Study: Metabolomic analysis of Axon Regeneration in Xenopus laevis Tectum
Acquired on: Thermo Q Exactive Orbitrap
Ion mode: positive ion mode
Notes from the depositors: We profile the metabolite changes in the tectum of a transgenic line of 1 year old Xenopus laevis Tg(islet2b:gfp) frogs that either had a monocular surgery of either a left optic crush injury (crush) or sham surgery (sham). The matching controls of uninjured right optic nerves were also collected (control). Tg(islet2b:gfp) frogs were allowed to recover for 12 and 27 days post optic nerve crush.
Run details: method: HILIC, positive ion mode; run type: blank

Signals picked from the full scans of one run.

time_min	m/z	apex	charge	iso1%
14.00	493.3113	4.3e4	1	24
14.00	641.3633	4.3e4	1	35
14.00	254.2831	4.3e4	1	21
14.00	127.1227	4.2e4	-	-
14.06	102.1277	2.4e5	1	7
14.06	75.1001	1.9e5	-	-
14.06	83.0607	1.1e5	1	5
14.06	100.1121	9.3e4	-	-
14.06	95.0605	9.2e4	-	-
14.06	97.0761	7.4e4	-	-
14.06	94.0652	4.5e4	-	-
14.14	102.0914	2.5e5	-	-
14.14	79.9901	5.0e4	-	-
14.16	105.0423	4.3e5	-	-
14.16	298.3092	3.1e5	1	19
14.16	111.0916	2.9e5	1	6
14.16	102.1278	2.3e5	-	-
14.16	332.3297	2.3e5	1	25
14.16	282.3143	2.1e5	-	-
14.16	146.1170	1.7e5	1	8
14.16	256.2987	1.7e5	1	16
14.16	304.2985	1.7e5	-	-
14.16	75.1002	1.6e5	-	-
14.16	324.1497	1.2e5	-	-
14.16	167.1536	1.2e5	1	12
14.16	300.3248	1.2e5	-	-
14.16	263.0878	1.1e5	1	19
14.16	125.1070	1.0e5	-	-
14.16	132.1015	1.0e5	-	-
14.16	87.1000	9.8e4	-	-
14.16	100.1122	9.2e4	-	-
14.16	353.1438	9.0e4	-	-
14.16	118.1224	8.6e4	-	-
14.16	203.1747	8.4e4	-	-
14.16	97.0762	8.3e4	-	-
14.16	95.0605	7.0e4	-	-
14.16	103.0948	6.9e4	-	-
14.16	296.2935	6.6e4	-	-
14.16	360.3608	5.3e4	-	-
14.16	277.1129	4.9e4	-	-
14.16	89.1157	4.6e4	-	-
14.16	94.0653	4.6e4	-	-
14.16	153.1381	4.6e4	-	-
14.16	312.2883	4.3e4	-	-
14.16	116.1068	4.3e4	-	-
14.17	74.0968	4.5e5	-	-
14.20	352.1809	2.8e5	-	-
14.20	279.0921	2.2e5	1	19
14.20	111.0916	2.0e5	-	-
14.20	215.1246	5.8e4	-	-
14.20	337.1449	4.8e4	1	24
14.23	86.0967	8.5e4	-	-
14.27	102.1278	2.8e5	1	5
14.27	298.3091	2.7e5	-	-
14.27	95.0605	1.6e5	-	-
14.27	97.0761	1.3e5	-	-
14.27	100.1122	1.2e5	-	-
14.27	87.1000	1.0e5	-	-
14.27	103.0948	6.8e4	-	-
14.27	89.1156	4.9e4	-	-
14.27	94.0653	4.2e4	-	-
14.33	304.2985	4.6e5	1	23
14.33	256.2987	4.4e5	1	18
14.33	167.1536	4.3e5	1	11
14.33	111.0916	3.9e5	1	6
14.33	263.0877	3.7e5	1	18
14.33	217.1038	3.5e5	1	8
14.33	132.1015	3.3e5	1	6
14.33	300.3247	3.3e5	1	18
14.33	125.1070	2.9e5	1	8
14.33	353.1437	2.9e5	1	26
14.33	324.1497	2.6e5	1	22
14.33	118.1224	2.2e5	1	6
14.33	215.1245	2.2e5	1	9
14.33	203.1746	2.2e5	1	10
14.33	313.1971	2.0e5	1	14
14.33	296.2934	1.7e5	1	17
14.33	277.1128	1.6e5	1	18
14.33	130.1586	1.6e5	1	9
14.33	139.1224	1.6e5	1	8
14.33	360.3608	1.6e5	1	24
14.33	337.1448	1.5e5	1	19
14.33	255.1555	1.5e5	1	9
14.33	261.1297	1.5e5	1	10
14.33	153.1380	1.4e5	-	-
14.33	305.1557	1.3e5	1	14
14.33	141.1381	1.1e5	1	9
14.33	196.2052	1.1e5	1	15
14.33	312.2882	1.1e5	1	16
14.33	116.1068	1.0e5	-	-
14.33	193.1328	9.7e4	1	11
14.33	331.2076	9.4e4	1	14
14.33	155.1439	9.3e4	-	-
14.33	226.9505	9.0e4	-	-
14.33	119.1177	8.9e4	-	-
14.33	118.0861	8.4e4	1	4
14.33	182.1897	8.4e4	1	9
14.33	346.3089	8.3e4	1	26
14.33	240.1795	7.7e4	1	9
14.33	270.2779	7.5e4	1	20
14.33	641.3634	7.2e4	1	37
14.33	371.0906	7.1e4	1	22
14.33	597.3373	7.0e4	1	35
14.33	553.3113	6.9e4	1	29
14.33	127.1226	6.7e4	-	-
14.33	493.3114	6.6e4	1	29
14.33	114.1276	6.5e4	-	-
14.33	576.4081	6.4e4	1	26
14.33	349.1817	6.2e4	1	20
14.33	158.1533	6.1e4	-	-
14.33	122.0962	6.0e4	-	-
14.33	318.2908	5.7e4	1	17
14.33	173.0778	5.6e4	-	-
14.33	296.2419	5.5e4	1	16
14.33	532.3822	5.5e4	1	28
14.33	160.1326	5.5e4	-	-
14.33	254.2831	5.5e4	1	13
14.33	318.2777	5.4e4	1	30
14.33	314.3039	5.2e4	1	18
14.33	308.2418	5.2e4	1	15
14.33	620.4343	5.2e4	1	41
14.33	280.2987	5.0e4	-	-
14.33	302.2829	5.0e4	1	16
14.33	172.1689	4.9e4	-	-
14.33	250.2002	4.8e4	-	-
14.33	233.0776	4.8e4	-	-
14.33	537.3375	4.8e4	1	30
14.33	228.2676	4.7e4	-	-
14.33	389.1759	4.6e4	1	27
14.33	685.3895	4.6e4	1	33
14.33	144.1378	4.5e4	-	-
14.33	581.3635	4.4e4	1	28
14.33	387.0854	4.4e4	-	-
14.33	336.2729	4.4e4	1	21
14.33	365.1556	4.4e4	1	16
14.33	664.4603	4.3e4	1	39
14.33	509.2854	4.3e4	1	27
14.34	144.9816	2.9e5	1	4
14.38	88.1124	3.1e5	-	-
14.38	83.0608	3.0e5	1	3
14.38	79.9901	1.9e5	-	-
14.38	87.0920	7.6e4	-	-
14.44	88.1124	7.0e4	-	-
14.47	79.9901	5.3e4	-	-
14.48	273.1660	3.8e5	1	12
14.48	215.1245	1.5e5	1	8
14.48	313.1971	1.4e5	1	15
14.48	337.1448	1.0e5	1	21
14.48	305.1557	9.3e4	1	13
14.48	255.1555	8.6e4	1	12
14.48	83.0607	8.4e4	-	-
14.48	391.1916	4.6e4	-	-
14.49	282.3143	4.8e5	1	20
14.49	304.2985	4.0e5	1	21
14.49	111.0916	4.0e5	-	-
14.49	105.0423	3.5e5	-	-
14.49	167.1536	3.3e5	1	10
14.49	263.0877	3.3e5	1	19
14.49	324.1497	3.1e5	1	19
14.49	300.3247	2.9e5	1	20
14.49	353.1437	2.5e5	1	25
14.49	102.1278	2.1e5	-	-
14.49	118.1225	1.8e5	1	6
14.49	296.2935	1.6e5	1	20
14.49	360.3608	1.4e5	1	29
14.49	130.1586	1.3e5	1	8
14.49	153.1380	1.2e5	1	9
14.49	261.1297	1.2e5	1	10
14.49	116.1068	9.3e4	1	8
14.49	119.1177	8.9e4	-	-
14.49	597.3373	7.7e4	-	-
14.49	641.3634	7.4e4	-	-
14.49	331.2076	7.3e4	1	21
14.49	346.3089	7.3e4	1	26
14.49	103.0947	7.1e4	1	11
14.49	270.2779	7.0e4	1	19
14.49	553.3113	6.6e4	-	-
14.49	104.1089	6.3e4	1	14
14.49	349.1817	5.8e4	-	-
14.49	318.2777	5.8e4	1	21
14.49	114.1276	5.7e4	1	10
14.49	493.3114	5.3e4	-	-
14.49	371.0906	5.1e4	1	24
14.49	318.2908	5.1e4	1	22
14.49	280.2987	5.1e4	-	-
14.49	685.3895	4.7e4	1	33
14.49	537.3375	4.6e4	1	33
14.49	314.3039	4.4e4	1	21
14.49	254.2831	4.3e4	-	-
14.51	146.1170	4.7e5	1	8
14.51	256.2987	3.9e5	1	16
14.51	132.1015	3.2e5	1	7
14.51	125.1070	2.9e5	-	-
14.51	217.1038	2.8e5	1	7
14.51	144.9816	2.7e5	-	-
14.51	203.1746	1.9e5	1	10
14.51	139.1224	1.5e5	-	-
14.51	277.1129	1.4e5	1	19
14.51	146.9798	1.3e5	-	-
14.51	141.1381	1.1e5	-	-
14.51	193.1328	9.6e4	-	-
14.51	312.2882	8.5e4	1	19
14.51	240.1795	8.1e4	-	-
14.51	118.0861	7.9e4	-	-
14.51	155.1439	7.4e4	-	-
14.51	127.1226	5.9e4	-	-
14.51	226.9505	5.6e4	-	-
14.51	296.2419	5.5e4	1	16
14.51	158.1534	5.4e4	-	-
14.51	122.0962	5.4e4	1	12
14.51	160.1326	5.3e4	-	-
14.51	233.0776	5.3e4	-	-
14.51	141.1017	4.8e4	-	-
14.51	365.1556	4.7e4	-	-
14.51	336.2729	4.6e4	1	16
14.51	302.2829	4.4e4	1	20
14.51	251.1842	4.2e4	-	-
14.55	102.1278	2.3e5	1	6
14.55	97.0762	1.7e5	-	-
14.55	100.1122	1.1e5	-	-
14.55	95.0605	8.2e4	-	-
14.55	94.0653	5.2e4	-	-
14.55	123.0789	4.6e4	-	-
14.55	108.0807	4.4e4	-	-
14.55	105.1040	4.2e4	-	-
14.64	298.3090	5.0e5	1	21
14.64	352.1808	4.7e5	1	25
14.64	332.3295	4.3e5	1	23
14.64	146.1169	3.5e5	-	-
14.64	282.3142	3.2e5	1	20
14.64	105.0423	3.1e5	1	5
14.64	273.1659	3.0e5	1	12
14.64	304.2984	3.0e5	1	20
14.64	256.2986	2.7e5	1	16
14.64	263.0877	2.6e5	1	19
14.64	125.1070	2.6e5	1	9
14.64	167.1536	2.6e5	1	9
14.64	132.1014	2.3e5	-	-
14.64	353.1437	2.3e5	1	26
14.64	324.1497	2.2e5	1	22
14.64	300.3247	2.0e5	1	18
14.64	217.1037	1.9e5	1	9
14.64	139.1224	1.5e5	1	10
14.64	118.1224	1.4e5	-	-
14.64	130.1586	1.4e5	-	-
14.64	203.1746	1.1e5	1	9
14.64	153.1380	1.1e5	-	-
14.64	296.2934	1.1e5	-	-
14.64	277.1128	1.1e5	1	22
14.64	360.3607	1.0e5	1	26
14.64	305.1556	9.6e4	-	-
14.64	261.1297	8.9e4	-	-
14.64	141.1380	8.5e4	-	-
14.64	331.2075	7.7e4	1	12
14.64	312.2881	7.0e4	-	-
14.64	337.1447	6.5e4	-	-
14.64	193.1328	6.1e4	-	-
14.64	597.3372	6.0e4	1	38
14.64	255.1555	5.7e4	-	-
14.64	553.3112	5.6e4	1	33
14.64	114.1275	5.6e4	-	-
14.64	641.3633	5.5e4	1	44
14.64	119.1176	5.5e4	-	-
14.64	240.1795	5.4e4	-	-
14.64	346.3088	5.4e4	-	-
14.64	270.2779	5.2e4	-	-
14.64	349.1816	5.1e4	1	20
14.64	155.1438	4.9e4	-	-
14.64	158.1533	4.4e4	-	-
14.64	127.1226	4.4e4	-	-
14.65	102.1278	2.9e5	1	7
14.65	97.0761	2.7e5	-	-
14.65	87.1000	1.6e5	-	-
14.65	100.1121	1.4e5	1	8
14.65	95.0605	1.3e5	-	-
14.65	103.0947	1.2e5	-	-
14.65	94.0653	7.1e4	-	-
14.65	116.1068	6.8e4	-	-
14.65	108.0807	5.6e4	-	-
14.65	123.0788	5.4e4	-	-
14.65	101.1074	4.8e4	-	-
14.72	111.0916	3.6e5	-	-
14.72	102.0914	3.2e5	-	-
14.72	146.1170	2.3e5	-	-
14.72	215.1246	1.0e5	-	-
14.72	337.1449	7.3e4	-	-
14.72	283.3177	4.2e4	1	18
14.73	86.0967	4.0e5	-	-
14.73	88.1123	1.6e5	-	-
14.73	255.1556	5.4e4	-	-
14.76	105.0423	3.6e5	1	4
14.76	83.0607	9.7e4	1	5
14.76	87.1000	6.2e4	-	-
14.76	103.0948	4.7e4	-	-
14.77	79.9901	5.6e4	-	-
14.83	97.0761	4.0e5	1	6
14.83	102.1278	3.5e5	1	5
14.83	87.1000	2.0e5	-	-
14.83	100.1121	2.0e5	-	-
14.83	95.0605	1.4e5	-	-
14.83	103.0947	1.3e5	-	-
14.83	89.1156	8.9e4	-	-
14.83	94.0653	8.7e4	-	-
14.83	123.0788	6.6e4	-	-
14.83	101.1074	6.5e4	-	-
14.83	108.0807	6.5e4	-	-
14.83	105.1040	5.9e4	-	-
14.83	87.0919	4.4e4	-	-
14.88	282.3143	4.3e5	1	18
14.88	273.1660	4.1e5	1	12
14.88	125.1070	3.9e5	1	6
14.88	263.0878	3.7e5	1	18
14.88	304.2985	3.7e5	1	22
14.88	132.1015	3.5e5	1	6
14.88	256.2987	3.4e5	1	17
14.88	167.1536	3.3e5	1	10
14.88	353.1438	3.0e5	1	28
14.88	324.1498	3.0e5	1	22
14.88	300.3247	2.8e5	1	16
14.88	217.1038	2.7e5	1	9
14.88	139.1225	2.1e5	1	8
14.88	118.1225	1.9e5	1	7
14.88	130.1586	1.9e5	1	8
14.88	114.1105	1.8e5	-	-
14.88	313.1971	1.5e5	1	18
14.88	277.1129	1.4e5	1	18
14.88	360.3608	1.4e5	1	25
14.88	203.1746	1.4e5	1	10
14.88	153.1380	1.4e5	1	9
14.88	296.2935	1.3e5	1	21
14.88	141.1381	1.3e5	1	8
14.88	305.1557	1.2e5	1	11
14.88	261.1298	1.2e5	1	12
14.88	215.1246	1.1e5	1	10
14.88	331.2076	1.0e5	1	17
14.88	116.1068	9.8e4	1	7
14.88	337.1449	9.6e4	1	19
14.88	389.1760	9.5e4	-	-
14.88	240.1795	8.4e4	1	11
14.88	597.3374	8.4e4	1	33
14.88	193.1328	8.2e4	1	11
14.88	312.2883	8.2e4	1	19
14.88	119.1177	7.9e4	-	-
14.88	155.1439	7.9e4	-	-
14.88	255.1556	7.5e4	-	-
14.88	641.3634	7.3e4	1	32
14.88	349.1817	7.3e4	1	13
14.88	114.1276	7.2e4	-	-
14.88	127.1227	7.1e4	-	-
14.88	553.3113	7.1e4	1	34
14.88	493.3114	6.9e4	1	29
14.88	391.1916	6.9e4	1	25
14.88	141.1017	6.8e4	-	-
14.88	270.2779	6.8e4	-	-
14.88	346.3089	6.7e4	1	22
14.88	371.0906	6.6e4	1	21
14.88	118.0861	6.6e4	-	-
14.88	308.2418	6.2e4	1	16
14.88	296.2419	6.2e4	1	14
14.88	393.2077	6.1e4	1	11
14.88	160.1326	5.7e4	-	-
14.88	122.0962	5.5e4	-	-
14.88	318.2777	5.4e4	1	21
14.88	344.2264	5.3e4	-	-
14.88	537.3376	5.1e4	1	36
14.88	581.3636	5.0e4	1	32
14.88	685.3895	4.8e4	1	33
14.88	365.1556	4.8e4	1	19
14.88	336.2729	4.6e4	1	23
14.88	158.1534	4.5e4	-	-
14.88	318.2908	4.5e4	-	-
14.88	254.2831	4.5e4	-	-
14.88	409.1816	4.4e4	-	-
14.88	173.0778	4.4e4	-	-
14.88	172.1689	4.4e4	-	-
14.88	226.9505	4.3e4	-	-
14.88	375.1604	4.2e4	-	-
14.88	233.0776	4.2e4	-	-
14.89	79.9901	4.3e4	-	-
